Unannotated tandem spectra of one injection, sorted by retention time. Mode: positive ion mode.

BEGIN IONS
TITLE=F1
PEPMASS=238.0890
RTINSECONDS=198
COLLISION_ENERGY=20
134.097 100
238.089 78
END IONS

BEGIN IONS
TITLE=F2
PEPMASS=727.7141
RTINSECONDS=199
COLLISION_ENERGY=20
87.081 23
89.060 100
103.076 87
133.086 98
147.102 50
177.113 34
191.127 47
205.144 30
333.148 72
334.149 27
END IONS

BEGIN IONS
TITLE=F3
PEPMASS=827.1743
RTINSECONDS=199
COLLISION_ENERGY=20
87.081 44
89.060 100
103.076 96
133.086 96
147.102 56
159.138 28
177.112 33
333.144 57
436.236 74
549.489 50
END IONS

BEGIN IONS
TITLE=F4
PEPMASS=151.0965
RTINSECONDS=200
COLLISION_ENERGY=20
89.060 100
END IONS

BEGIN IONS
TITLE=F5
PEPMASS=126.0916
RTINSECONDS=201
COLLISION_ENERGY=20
98.060 100
126.092 95
END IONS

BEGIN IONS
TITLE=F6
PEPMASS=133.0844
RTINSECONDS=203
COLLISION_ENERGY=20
86.097 100
END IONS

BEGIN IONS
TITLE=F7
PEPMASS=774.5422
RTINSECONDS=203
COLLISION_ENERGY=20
87.080 26
89.060 100
101.096 23
103.076 45
115.111 22
133.086 69
147.101 45
191.128 36
333.145 54
334.148 25
END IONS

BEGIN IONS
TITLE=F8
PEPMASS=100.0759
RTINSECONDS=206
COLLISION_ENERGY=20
100.077 100
END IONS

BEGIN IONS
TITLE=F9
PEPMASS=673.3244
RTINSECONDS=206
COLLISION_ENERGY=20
89.060 16
133.086 16
235.098 16
238.090 100
291.148 16
306.172 15
408.229 15
418.226 15
436.235 91
437.239 22
END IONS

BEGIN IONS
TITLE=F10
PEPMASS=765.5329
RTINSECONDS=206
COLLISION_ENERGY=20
89.060 5
333.145 100
334.148 14
436.236 13
END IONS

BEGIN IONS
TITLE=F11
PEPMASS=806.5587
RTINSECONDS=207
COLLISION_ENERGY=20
87.081 31
89.060 85
101.096 33
103.077 50
133.086 100
147.102 36
159.137 27
177.113 42
191.128 39
333.148 51
END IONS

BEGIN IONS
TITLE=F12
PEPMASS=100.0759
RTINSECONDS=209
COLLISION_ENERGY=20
82.066 7
100.076 100
END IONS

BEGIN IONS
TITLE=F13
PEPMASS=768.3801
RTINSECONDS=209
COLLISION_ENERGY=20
89.060 5
333.145 100
334.149 19
436.236 14
437.238 4
END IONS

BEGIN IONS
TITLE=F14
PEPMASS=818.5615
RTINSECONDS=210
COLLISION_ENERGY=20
89.060 84
103.076 42
117.091 19
133.085 52
147.101 39
159.138 17
161.118 18
177.113 18
333.145 100
334.149 38
END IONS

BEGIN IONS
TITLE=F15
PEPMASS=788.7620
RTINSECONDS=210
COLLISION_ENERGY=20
87.080 9
89.061 30
103.075 25
133.086 31
147.102 17
159.138 13
177.114 10
191.128 11
333.144 100
334.151 10
END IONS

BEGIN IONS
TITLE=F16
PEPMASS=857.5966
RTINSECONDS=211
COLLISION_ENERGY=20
89.060 80
103.075 56
117.092 32
133.086 64
147.100 32
177.112 32
333.142 33
577.520 100
578.520 52
857.599 28
END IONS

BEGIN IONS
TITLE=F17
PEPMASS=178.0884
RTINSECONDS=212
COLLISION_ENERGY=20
100.076 80
114.092 100
118.067 15
END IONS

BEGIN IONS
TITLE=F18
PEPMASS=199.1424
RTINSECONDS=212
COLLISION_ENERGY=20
100.076 100
101.080 5
END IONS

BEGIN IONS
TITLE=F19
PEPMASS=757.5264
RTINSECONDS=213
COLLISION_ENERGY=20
87.081 25
89.060 100
101.097 21
103.076 54
117.092 23
133.086 70
147.101 29
177.112 25
191.127 32
436.236 22
END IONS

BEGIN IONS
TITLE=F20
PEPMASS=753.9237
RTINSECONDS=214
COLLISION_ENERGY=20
89.060 100
103.076 53
117.091 18
133.086 51
147.101 42
177.112 20
191.128 29
238.092 19
333.145 22
436.237 21
END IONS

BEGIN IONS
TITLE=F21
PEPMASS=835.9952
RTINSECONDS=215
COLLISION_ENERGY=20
87.081 27
89.060 100
103.076 58
131.106 28
133.086 83
147.101 44
177.112 26
191.127 34
333.145 77
334.148 34
END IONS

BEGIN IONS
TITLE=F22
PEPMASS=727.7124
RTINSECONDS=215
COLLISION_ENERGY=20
87.080 17
89.060 100
101.060 21
101.096 19
103.076 59
133.086 57
147.101 29
159.139 17
177.112 18
333.145 36
END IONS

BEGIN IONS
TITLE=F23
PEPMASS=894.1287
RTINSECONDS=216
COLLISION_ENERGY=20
87.081 21
89.060 36
103.076 24
133.086 33
147.102 26
333.146 29
436.233 100
437.238 33
583.259 22
END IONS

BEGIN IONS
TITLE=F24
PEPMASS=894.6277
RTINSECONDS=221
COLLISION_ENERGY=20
89.060 29
103.077 18
133.087 30
147.101 16
191.128 14
333.144 24
436.235 100
437.237 28
583.252 21
END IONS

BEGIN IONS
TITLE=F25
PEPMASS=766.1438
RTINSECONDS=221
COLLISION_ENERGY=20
89.060 10
103.076 5
133.086 7
147.101 6
333.144 100
334.148 19
436.234 13
END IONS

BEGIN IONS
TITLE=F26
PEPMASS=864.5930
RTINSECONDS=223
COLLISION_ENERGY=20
87.081 37
89.060 100
101.061 27
103.076 59
117.091 28
133.086 67
147.102 35
177.112 29
436.237 50
603.534 26
END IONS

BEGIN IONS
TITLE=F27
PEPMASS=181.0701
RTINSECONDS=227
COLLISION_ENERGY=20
181.073 100
END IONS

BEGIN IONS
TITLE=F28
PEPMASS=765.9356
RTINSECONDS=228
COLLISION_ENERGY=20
87.081 4
89.060 21
101.060 4
103.076 11
133.086 16
147.102 8
191.126 6
333.145 100
334.149 14
436.236 10
END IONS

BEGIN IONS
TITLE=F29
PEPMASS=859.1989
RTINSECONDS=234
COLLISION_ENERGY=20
87.081 29
89.060 100
103.076 43
115.113 30
131.108 26
133.086 81
147.102 46
159.137 28
177.112 39
191.128 30
END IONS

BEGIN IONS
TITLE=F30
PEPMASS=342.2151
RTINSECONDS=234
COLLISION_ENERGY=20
89.061 38
103.040 100
117.054 22
325.185 35
END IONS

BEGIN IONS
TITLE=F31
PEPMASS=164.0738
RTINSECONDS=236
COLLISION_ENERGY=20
100.076 100
END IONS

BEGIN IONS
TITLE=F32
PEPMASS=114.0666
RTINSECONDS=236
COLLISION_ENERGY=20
114.066 100
END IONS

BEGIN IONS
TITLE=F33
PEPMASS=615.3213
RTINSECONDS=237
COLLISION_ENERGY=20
89.060 4
155.010 7
181.072 100
182.075 9
337.274 12
339.291 5
417.242 9
419.254 5
END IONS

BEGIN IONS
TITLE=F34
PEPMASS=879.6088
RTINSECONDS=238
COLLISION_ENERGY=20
89.060 70
103.076 33
133.086 77
145.122 27
147.102 48
599.505 32
601.522 37
603.533 100
604.538 51
879.612 38
END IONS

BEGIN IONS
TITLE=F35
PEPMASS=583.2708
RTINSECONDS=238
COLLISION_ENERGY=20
155.010 8
253.097 18
295.108 62
296.113 12
297.125 30
299.139 16
522.225 8
537.249 13
538.251 10
581.242 100
END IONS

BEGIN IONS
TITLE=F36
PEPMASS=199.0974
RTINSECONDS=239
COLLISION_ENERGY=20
70.066 100
153.103 50
END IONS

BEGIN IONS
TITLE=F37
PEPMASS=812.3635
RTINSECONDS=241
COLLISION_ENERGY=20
87.080 40
89.060 100
103.076 75
115.112 24
133.087 81
147.102 53
177.111 37
191.127 31
583.253 64
584.260 33
END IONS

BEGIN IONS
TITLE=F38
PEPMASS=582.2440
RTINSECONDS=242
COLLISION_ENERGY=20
253.098 12
295.108 44
296.113 8
297.124 26
298.126 8
299.140 14
522.230 7
537.248 9
538.261 7
582.247 100
END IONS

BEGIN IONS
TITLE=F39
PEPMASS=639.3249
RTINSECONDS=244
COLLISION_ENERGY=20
89.060 10
103.076 4
133.087 8
147.101 5
181.072 100
182.076 8
287.238 5
361.274 6
459.256 6
END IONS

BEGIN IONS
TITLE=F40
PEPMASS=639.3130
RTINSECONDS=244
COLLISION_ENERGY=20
89.060 11
103.076 6
133.086 7
147.102 4
181.072 100
182.075 11
287.235 4
361.272 6
459.252 7
639.317 5
END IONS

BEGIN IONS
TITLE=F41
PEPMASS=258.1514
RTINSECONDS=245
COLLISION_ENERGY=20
258.149 100
END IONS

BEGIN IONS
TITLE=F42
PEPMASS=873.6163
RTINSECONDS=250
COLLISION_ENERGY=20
87.081 30
89.060 100
101.060 27
101.096 26
103.077 44
131.107 22
133.086 52
147.101 50
177.111 25
436.233 24
END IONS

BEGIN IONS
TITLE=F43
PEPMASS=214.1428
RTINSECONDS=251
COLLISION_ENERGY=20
185.104 100
END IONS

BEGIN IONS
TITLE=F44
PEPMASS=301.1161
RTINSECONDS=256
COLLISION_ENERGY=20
255.113 100
END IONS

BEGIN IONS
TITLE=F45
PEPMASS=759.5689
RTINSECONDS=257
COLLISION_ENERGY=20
89.060 43
103.076 24
115.112 9
133.086 30
147.102 21
177.112 11
184.073 100
191.128 11
301.117 12
759.575 64
END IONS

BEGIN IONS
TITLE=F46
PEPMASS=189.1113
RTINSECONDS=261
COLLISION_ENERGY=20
96.045 100
END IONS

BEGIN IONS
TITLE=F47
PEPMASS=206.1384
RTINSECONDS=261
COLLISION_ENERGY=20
76.076 71
125.096 100
END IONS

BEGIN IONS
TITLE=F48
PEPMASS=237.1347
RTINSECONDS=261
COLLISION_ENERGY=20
88.040 48
103.040 45
107.085 41
134.096 100
145.088 30
END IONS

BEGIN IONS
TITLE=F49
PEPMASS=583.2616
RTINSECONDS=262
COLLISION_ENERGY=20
155.011 4
184.075 6
295.110 6
297.124 9
524.373 24
525.379 8
581.241 12
583.256 100
END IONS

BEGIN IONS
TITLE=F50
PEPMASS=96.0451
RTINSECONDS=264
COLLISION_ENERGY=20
79.042 58
96.045 100
END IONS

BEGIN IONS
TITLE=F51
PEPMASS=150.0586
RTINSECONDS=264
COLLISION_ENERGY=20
86.060 100
92.051 4
136.039 8
END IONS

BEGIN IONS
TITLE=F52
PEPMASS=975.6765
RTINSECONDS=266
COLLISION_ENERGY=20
480.345 9
496.341 25
497.343 5
522.360 4
524.373 13
975.680 100
END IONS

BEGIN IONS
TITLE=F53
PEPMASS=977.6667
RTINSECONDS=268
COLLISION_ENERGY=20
480.344 11
482.331 7
482.363 7
496.340 29
497.343 9
522.359 12
524.374 15
975.680 90
977.676 100
END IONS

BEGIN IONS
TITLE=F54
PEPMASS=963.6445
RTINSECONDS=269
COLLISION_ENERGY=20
496.343 32
524.374 74
525.378 27
963.642 100
END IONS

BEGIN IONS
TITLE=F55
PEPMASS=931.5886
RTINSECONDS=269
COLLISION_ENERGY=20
496.342 100
497.345 29
498.349 5
522.358 9
524.373 20
525.374 6
END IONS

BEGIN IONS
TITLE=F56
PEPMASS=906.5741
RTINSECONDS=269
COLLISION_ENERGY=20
496.342 100
497.344 27
498.346 5
END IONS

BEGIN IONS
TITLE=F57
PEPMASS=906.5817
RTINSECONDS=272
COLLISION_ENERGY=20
496.340 100
497.344 22
END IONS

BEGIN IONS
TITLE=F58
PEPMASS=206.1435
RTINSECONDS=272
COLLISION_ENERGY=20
125.096 83
189.113 100
END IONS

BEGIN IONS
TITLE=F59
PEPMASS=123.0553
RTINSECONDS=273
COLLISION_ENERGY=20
80.050 52
123.056 100
END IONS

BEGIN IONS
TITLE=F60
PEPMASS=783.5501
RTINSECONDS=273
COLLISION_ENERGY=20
89.060 100
101.059 28
103.076 74
115.113 26
133.086 53
147.102 28
159.138 28
184.073 55
191.127 27
205.143 23
END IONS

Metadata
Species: Homo sapiens
Instrument: Bruker Impact II QqTOF
Method: HILIC; SeQuant ZIC-pHILIC Column; Bruker Impact II QqTOF
Material: serum
Clinical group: compensated NAFLD-related cirrhosis
This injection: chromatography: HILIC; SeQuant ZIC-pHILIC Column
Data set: Cirrhosis-related metabolomics study
